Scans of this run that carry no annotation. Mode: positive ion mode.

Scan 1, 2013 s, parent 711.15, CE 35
260.14 4
344.17 11
353.09 9
359.07 100

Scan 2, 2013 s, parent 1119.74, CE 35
558.07 17
663.55 100
758.63 15
794.47 45
861.66 10
1008.54 64
1012.64 22

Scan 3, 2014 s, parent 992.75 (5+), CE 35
641.44 19
666.02 22
700.17 31
701.07 65
736.84 41
764.55 81
821.11 45
835.49 21
849.75 28
944.64 47
949.35 46
956.19 17
1048.12 100
1048.95 38
1064.73 39
1104.85 68
1105.61 27
1107.28 42
1144.96 52
1186.84 18
1188.97 27
1207.71 38
1245.90 31
1376.46 51
1377.18 21
1465.18 19
1472.91 29
1512.03 16

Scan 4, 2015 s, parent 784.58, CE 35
452.96 26
454.32 4
454.99 18
465.45 6
502.38 64
504.43 100
520.43 17
522.51 8
571.23 25
601.36 13
610.50 20
623.50 13
737.17 4
738.54 33
740.04 34
765.93 33

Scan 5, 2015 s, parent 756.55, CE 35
216.23 18
285.84 5
329.33 48
381.29 11
441.48 14
478.42 55
491.30 19
494.28 7
496.23 100
499.78 47
500.49 68
501.57 7
518.21 7
572.90 11
576.44 6
594.20 22
609.22 12
614.47 29
664.06 20
710.45 45
719.93 41
724.13 10
736.34 19
738.03 18
738.85 30

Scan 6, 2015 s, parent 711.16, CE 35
260.13 4
344.10 10
353.05 7
359.02 100
599.49 3

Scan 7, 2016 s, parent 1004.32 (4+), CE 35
391.08 24
547.25 15
680.35 24
853.12 19
866.39 71
950.98 100
955.13 16
957.40 40
973.74 67
1035.26 33
1101.01 25
1111.83 32
1302.31 28

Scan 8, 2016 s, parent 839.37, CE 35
337.38 2
369.35 3
388.99 2
489.46 3
503.36 3
507.11 2
521.49 3
531.47 3
539.20 5
557.40 2
559.72 6
561.04 2
579.22 4
587.72 2
595.38 17
601.20 18
611.62 6
612.92 5
613.59 100
694.83 2
741.47 4
743.22 2
765.16 9
775.17 2
785.43 3
793.32 4
803.32 6
821.58 18

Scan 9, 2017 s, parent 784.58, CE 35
453.05 10
471.27 5
502.49 58
504.39 74
520.21 27
522.15 100
553.35 21
598.46 8
599.36 10
610.18 10
639.56 11
653.81 4
672.45 9
728.47 9
737.88 8
748.83 7
766.49 8
767.35 10

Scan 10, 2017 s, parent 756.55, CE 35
252.30 8
328.94 6
343.03 10
345.16 20
422.72 26
478.34 100
496.41 64
500.12 40
529.65 12
537.22 23
571.53 7
573.62 8
600.51 44
615.02 47
639.53 6
641.46 15
668.53 6
683.19 60
709.46 7
713.29 9
714.05 39
727.24 15
735.80 19

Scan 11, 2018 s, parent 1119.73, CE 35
487.52 100
705.49 44
810.52 96

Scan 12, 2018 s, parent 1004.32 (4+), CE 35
771.61 100
841.00 58
958.37 27
1125.61 64
1254.62 58

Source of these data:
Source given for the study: Spinacia oleracea
Instrument: LTQ-FT (Thermo Fisher Scientific)
Sample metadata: organism: Spinacia oleracea; tissue: leaf; cultivar: Wasesaradaakari
Project: Comparison of leaf metabolites among spinach varieties
